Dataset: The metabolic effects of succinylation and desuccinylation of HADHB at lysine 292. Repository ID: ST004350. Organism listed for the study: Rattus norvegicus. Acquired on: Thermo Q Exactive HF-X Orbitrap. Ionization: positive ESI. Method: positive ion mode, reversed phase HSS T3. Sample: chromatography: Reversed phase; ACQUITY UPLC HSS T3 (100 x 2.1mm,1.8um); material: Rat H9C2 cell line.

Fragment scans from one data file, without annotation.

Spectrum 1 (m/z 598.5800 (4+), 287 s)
169.097 | 43; 201.122 | 40; 207.113 | 39; 226.156 | 100; 233.164 | 57; 234.122 | 58; 270.143 | 38; 288.156 | 53; 301.033 | 46; 304.129 | 56; 330.845 | 59; 473.227 | 42; 586.324 | 79; 769.450 | 51

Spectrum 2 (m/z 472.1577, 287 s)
74.007 | 5; 84.045 | 3; 105.070 | 6; 130.050 | 3; 133.101 | 100; 134.104 | 5; 177.032 | 7; 240.087 | 10

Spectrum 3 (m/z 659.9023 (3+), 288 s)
136.062 | 85; 136.076 | 100; 141.101 | 35; 149.075 | 42; 186.122 | 43; 187.144 | 85; 195.112 | 32; 197.128 | 34; 213.089 | 40; 215.140 | 38; 223.156 | 33; 251.150 | 37; 253.166 | 33; 260.109 | 82

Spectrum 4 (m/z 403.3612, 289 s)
85.029 | 100; 403.359 | 11

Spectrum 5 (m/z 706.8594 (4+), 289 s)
195.112 | 80; 203.084 | 61; 213.089 | 54; 216.755 | 54; 234.122 | 45; 240.135 | 50; 257.139 | 58; 260.144 | 88; 274.119 | 75; 285.134 | 100; 301.050 | 65; 373.190 | 46; 426.213 | 75; 444.220 | 85

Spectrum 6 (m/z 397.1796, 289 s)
57.070 | 3; 74.006 | 8; 105.070 | 12; 133.101 | 100; 134.105 | 5; 145.060 | 5; 195.048 | 5; 199.071 | 7; 240.087 | 8; 251.112 | 3

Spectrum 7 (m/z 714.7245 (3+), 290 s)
149.075 | 46; 157.097 | 46; 167.117 | 41; 181.096 | 39; 186.125 | 53; 187.143 | 84; 215.140 | 67; 217.081 | 38; 223.156 | 46; 226.119 | 53; 240.135 | 60; 251.150 | 45; 260.107 | 100; 301.033 | 66

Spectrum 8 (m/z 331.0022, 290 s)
98.985 | 100; 176.989 | 3

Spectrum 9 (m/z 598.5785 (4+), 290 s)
169.097 | 56; 184.073 | 62; 199.107 | 54; 207.113 | 67; 226.156 | 100; 234.122 | 72; 288.156 | 60; 304.129 | 52; 330.845 | 55; 407.851 | 63; 473.227 | 46; 482.307 | 66; 586.324 | 92; 659.845 | 47

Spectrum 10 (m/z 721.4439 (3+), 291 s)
169.061 | 57; 169.097 | 41; 169.134 | 48; 173.128 | 100; 186.125 | 65; 195.088 | 47; 197.128 | 58; 201.125 | 43; 231.125 | 46; 235.118 | 62; 237.135 | 44; 240.135 | 55; 285.134 | 45; 324.146 | 44

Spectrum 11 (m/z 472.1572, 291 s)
74.007 | 5; 105.070 | 6; 133.101 | 100; 134.104 | 5; 177.032 | 7; 240.087 | 11

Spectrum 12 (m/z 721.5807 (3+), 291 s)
169.061 | 43; 169.097 | 48; 169.134 | 51; 173.128 | 100; 186.087 | 55; 186.125 | 60; 195.088 | 50; 197.128 | 53; 201.125 | 60; 231.125 | 68; 235.118 | 54; 237.135 | 40; 240.135 | 52; 285.134 | 40

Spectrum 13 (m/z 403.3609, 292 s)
85.029 | 100; 403.359 | 11

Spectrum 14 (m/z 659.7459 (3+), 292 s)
136.062 | 100; 136.076 | 19; 184.073 | 6; 186.125 | 10; 187.143 | 16; 195.112 | 7; 213.089 | 8; 215.140 | 10; 240.135 | 9; 260.108 | 13; 301.027 | 7; 378.895 | 19; 725.929 | 6; 753.481 | 6

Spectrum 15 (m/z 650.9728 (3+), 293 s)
136.064 | 36; 136.076 | 78; 149.044 | 43; 177.032 | 42; 181.060 | 30; 183.149 | 31; 184.073 | 86; 187.143 | 32; 213.085 | 29; 225.043 | 43; 231.042 | 34; 251.150 | 38; 260.108 | 43; 359.026 | 100

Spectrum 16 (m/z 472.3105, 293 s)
74.007 | 5; 101.060 | 3; 105.070 | 6; 133.101 | 100; 134.104 | 5; 177.032 | 7; 240.087 | 10

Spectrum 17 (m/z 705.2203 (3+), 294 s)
162.076 | 38; 184.073 | 100; 187.143 | 40; 200.140 | 37; 201.125 | 34; 213.085 | 36; 215.137 | 34; 226.119 | 30; 226.156 | 28; 240.135 | 43; 243.025 | 33; 260.108 | 45; 286.072 | 29; 378.896 | 44

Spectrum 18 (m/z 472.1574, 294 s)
74.007 | 5; 84.044 | 3; 101.060 | 4; 105.070 | 6; 133.101 | 100; 134.104 | 4; 177.032 | 6; 240.087 | 11

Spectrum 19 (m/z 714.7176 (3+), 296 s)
159.092 | 39; 169.097 | 44; 169.132 | 50; 185.093 | 47; 186.125 | 55; 187.143 | 95; 197.128 | 61; 199.071 | 44; 205.096 | 50; 215.137 | 49; 226.119 | 55; 240.135 | 58; 251.150 | 45; 260.108 | 100

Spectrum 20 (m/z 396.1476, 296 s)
76.022 | 3; 86.006 | 5; 89.060 | 3; 122.027 | 6; 132.011 | 16; 133.101 | 4; 135.081 | 18; 145.064 | 100; 146.069 | 4; 177.038 | 8; 195.047 | 4; 205.087 | 3

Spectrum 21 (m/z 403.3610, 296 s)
85.029 | 100; 403.359 | 12

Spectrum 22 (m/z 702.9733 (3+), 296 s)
155.081 | 27; 169.134 | 26; 175.086 | 46; 184.073 | 100; 186.125 | 26; 197.128 | 22; 212.104 | 25; 213.085 | 32; 226.119 | 23; 235.106 | 84; 240.135 | 35; 325.503 | 21; 870.293 | 21; 952.476 | 22

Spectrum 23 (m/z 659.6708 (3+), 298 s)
136.062 | 100; 136.076 | 47; 149.075 | 16; 155.118 | 16; 184.073 | 16; 185.093 | 19; 186.125 | 22; 187.143 | 46; 197.128 | 15; 213.089 | 22; 215.140 | 18; 226.119 | 16; 226.156 | 16; 260.108 | 22

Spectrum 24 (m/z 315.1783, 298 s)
67.054 | 4; 69.070 | 4; 70.066 | 3; 81.070 | 4; 84.044 | 5; 85.029 | 5; 91.054 | 3; 93.070 | 4; 95.086 | 5; 105.070 | 3; 179.034 | 4; 200.941 | 4; 301.038 | 3; 315.177 | 100

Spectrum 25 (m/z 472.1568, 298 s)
70.066 | 3; 74.007 | 5; 84.045 | 3; 105.070 | 6; 133.101 | 100; 134.104 | 5; 177.032 | 6; 240.087 | 10

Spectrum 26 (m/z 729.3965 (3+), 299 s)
155.081 | 33; 169.097 | 30; 173.092 | 31; 187.072 | 31; 200.103 | 56; 226.156 | 32; 268.228 | 62; 302.135 | 66; 339.264 | 32; 658.319 | 38; 800.386 | 79; 929.426 | 34; 986.451 | 100; 987.461 | 38

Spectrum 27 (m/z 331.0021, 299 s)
81.071 | 4; 95.086 | 4; 98.984 | 100; 210.186 | 5; 251.145 | 3; 268.171 | 7; 314.180 | 3

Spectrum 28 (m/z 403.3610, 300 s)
85.029 | 100; 403.359 | 12

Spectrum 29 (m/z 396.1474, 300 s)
76.022 | 3; 84.081 | 3; 86.006 | 4; 89.061 | 4; 122.027 | 5; 132.011 | 19; 135.081 | 16; 136.062 | 3; 145.064 | 100; 146.067 | 4; 177.038 | 6

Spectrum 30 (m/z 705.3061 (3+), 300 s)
183.112 | 17; 184.074 | 100; 187.143 | 35; 199.071 | 21; 201.122 | 21; 213.085 | 23; 215.140 | 19; 223.156 | 21; 226.119 | 24; 226.156 | 28; 233.164 | 16; 240.135 | 22; 260.103 | 31; 378.896 | 21

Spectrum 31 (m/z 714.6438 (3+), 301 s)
155.081 | 56; 185.093 | 60; 186.122 | 69; 187.143 | 91; 197.128 | 57; 200.140 | 49; 201.122 | 57; 203.068 | 48; 213.085 | 59; 215.140 | 100; 223.156 | 55; 251.150 | 76; 260.108 | 93; 661.413 | 58

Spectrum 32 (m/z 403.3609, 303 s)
85.029 | 100; 403.360 | 11

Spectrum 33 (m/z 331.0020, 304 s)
98.984 | 100; 100.989 | 3

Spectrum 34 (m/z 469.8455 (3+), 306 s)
98.984 | 21; 109.028 | 45; 124.016 | 37; 127.039 | 44; 142.026 | 33; 144.067 | 36; 152.070 | 22; 162.076 | 100; 225.017 | 21; 243.024 | 47; 268.058 | 28; 286.068 | 57; 404.093 | 18; 528.082 | 24

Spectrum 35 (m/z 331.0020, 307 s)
98.984 | 100; 100.989 | 3; 176.989 | 4

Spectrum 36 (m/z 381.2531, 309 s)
101.060 | 9; 105.070 | 4; 176.108 | 7; 190.085 | 100; 190.158 | 59; 191.091 | 5; 191.162 | 5; 272.948 | 5; 279.162 | 4; 288.976 | 8; 308.200 | 21; 336.198 | 7; 346.964 | 8; 362.994 | 5

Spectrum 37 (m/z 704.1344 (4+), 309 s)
207.116 | 24; 213.089 | 26; 226.156 | 63; 243.029 | 31; 267.147 | 24; 268.058 | 54; 286.066 | 100; 288.156 | 23; 301.022 | 32; 301.055 | 26; 378.896 | 43; 447.139 | 37; 528.095 | 39; 689.173 | 30

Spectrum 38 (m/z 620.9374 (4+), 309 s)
177.032 | 52; 179.047 | 26; 184.074 | 69; 211.020 | 33; 240.135 | 22; 295.225 | 44; 301.039 | 25; 330.845 | 52; 407.851 | 39; 446.885 | 29; 464.896 | 24; 473.282 | 43; 545.310 | 28; 560.909 | 100

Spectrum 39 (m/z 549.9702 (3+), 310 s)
120.082 | 4; 129.102 | 7; 136.062 | 100; 184.074 | 13; 316.938 | 7; 318.891 | 4; 378.895 | 28; 451.989 | 6; 531.960 | 9; 549.974 | 5

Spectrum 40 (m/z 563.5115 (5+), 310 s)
207.113 | 61; 216.913 | 32; 226.156 | 72; 233.168 | 36; 266.174 | 29; 267.149 | 100; 301.033 | 50; 304.129 | 42; 322.144 | 29; 417.068 | 32; 482.307 | 33; 659.845 | 43; 769.450 | 33; 2089.223 | 30

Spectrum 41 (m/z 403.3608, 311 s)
85.029 | 100; 403.362 | 12

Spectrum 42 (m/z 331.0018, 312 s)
81.071 | 3; 95.086 | 4; 98.984 | 100; 176.989 | 3

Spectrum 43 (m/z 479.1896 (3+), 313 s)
109.028 | 49; 120.082 | 31; 124.017 | 39; 127.039 | 44; 142.027 | 22; 144.066 | 25; 152.072 | 86; 162.076 | 100; 243.024 | 46; 253.131 | 26; 268.058 | 27; 271.141 | 48; 286.067 | 46; 301.039 | 22

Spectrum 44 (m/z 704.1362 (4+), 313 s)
201.122 | 36; 215.140 | 49; 226.156 | 100; 233.164 | 64; 234.122 | 73; 239.151 | 42; 260.103 | 40; 267.151 | 66; 301.039 | 56; 378.896 | 35; 482.307 | 53; 779.141 | 38; 1528.141 | 37; 2784.714 | 35

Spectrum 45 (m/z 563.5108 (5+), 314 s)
201.122 | 38; 207.113 | 35; 217.084 | 43; 226.156 | 46; 233.164 | 29; 267.151 | 100; 301.022 | 36; 304.129 | 70; 482.307 | 32; 618.351 | 41; 659.845 | 35; 678.386 | 35; 714.415 | 36; 769.450 | 42

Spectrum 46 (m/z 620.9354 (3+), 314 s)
129.102 | 17; 130.050 | 7; 131.045 | 4; 133.086 | 7; 136.062 | 100; 164.057 | 6; 177.033 | 10; 184.073 | 9; 211.020 | 6; 301.044 | 5; 330.845 | 8; 407.851 | 6; 473.293 | 4; 560.906 | 9

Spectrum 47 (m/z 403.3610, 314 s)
85.029 | 100; 403.361 | 11

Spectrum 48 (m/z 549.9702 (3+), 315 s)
120.080 | 5; 129.102 | 7; 136.062 | 100; 184.073 | 14; 216.762 | 4; 298.930 | 3; 300.887 | 3; 301.039 | 6; 316.938 | 4; 378.896 | 26; 451.989 | 7; 531.959 | 8

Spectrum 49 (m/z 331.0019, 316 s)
95.086 | 4; 98.984 | 100; 176.988 | 3

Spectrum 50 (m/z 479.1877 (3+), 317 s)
104.108 | 30; 109.028 | 42; 124.015 | 26; 124.999 | 21; 127.039 | 43; 144.066 | 28; 152.069 | 48; 162.076 | 100; 184.073 | 34; 243.025 | 40; 268.058 | 26; 271.142 | 22; 286.067 | 57; 339.291 | 26

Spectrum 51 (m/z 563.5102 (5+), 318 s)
204.182 | 40; 207.110 | 58; 226.156 | 86; 233.164 | 44; 254.164 | 66; 255.163 | 41; 256.163 | 52; 267.151 | 100; 301.044 | 88; 304.129 | 69; 385.229 | 44; 482.307 | 49; 659.845 | 39; 769.450 | 61

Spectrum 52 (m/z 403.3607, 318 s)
85.029 | 100; 403.360 | 13

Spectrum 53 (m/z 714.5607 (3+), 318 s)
155.100 | 16; 159.103 | 6; 168.106 | 19; 175.096 | 9; 177.113 | 100; 178.115 | 10; 187.143 | 8; 190.119 | 11; 199.125 | 17; 221.137 | 29; 251.150 | 7; 253.166 | 7; 283.175 | 7; 301.044 | 10

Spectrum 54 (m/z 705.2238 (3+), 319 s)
146.094 | 48; 155.099 | 20; 168.107 | 25; 175.096 | 11; 177.111 | 100; 184.073 | 65; 185.077 | 10; 187.143 | 8; 190.119 | 12; 199.125 | 18; 221.137 | 27; 226.156 | 10; 265.165 | 9; 301.050 | 11

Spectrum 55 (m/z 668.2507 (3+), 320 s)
146.094 | 36; 159.103 | 15; 168.107 | 15; 177.032 | 26; 177.113 | 100; 184.073 | 18; 189.998 | 22; 199.125 | 16; 217.064 | 25; 221.137 | 22; 231.042 | 33; 301.044 | 16; 539.210 | 22; 593.209 | 30

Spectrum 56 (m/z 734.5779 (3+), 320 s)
155.099 | 20; 159.103 | 5; 166.090 | 5; 168.107 | 21; 175.096 | 13; 177.113 | 100; 178.115 | 8; 184.073 | 22; 190.122 | 9; 199.125 | 16; 221.140 | 21; 265.165 | 6; 283.175 | 7; 301.044 | 8

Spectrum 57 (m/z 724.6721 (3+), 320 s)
155.100 | 17; 159.103 | 7; 166.606 | 6; 168.107 | 21; 175.096 | 12; 177.113 | 100; 178.117 | 9; 184.073 | 14; 190.119 | 11; 199.125 | 14; 221.140 | 22; 265.165 | 6; 283.175 | 8; 301.027 | 8

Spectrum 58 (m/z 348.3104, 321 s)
57.071 | 5; 70.066 | 11; 88.076 | 25; 102.092 | 16; 136.062 | 30; 256.264 | 100; 257.267 | 7; 330.303 | 5; 348.310 | 78

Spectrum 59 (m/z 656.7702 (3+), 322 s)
142.025 | 19; 144.066 | 14; 146.094 | 25; 162.076 | 100; 177.111 | 54; 184.073 | 13; 208.038 | 22; 221.137 | 14; 225.014 | 13; 243.024 | 36; 268.058 | 42; 286.068 | 79; 404.093 | 19; 447.138 | 46

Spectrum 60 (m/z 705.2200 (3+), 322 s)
146.094 | 23; 155.098 | 9; 168.107 | 15; 177.111 | 58; 184.073 | 100; 185.077 | 13; 187.143 | 8; 199.125 | 8; 207.113 | 9; 215.140 | 8; 221.137 | 14; 226.156 | 15; 234.126 | 9; 301.039 | 12
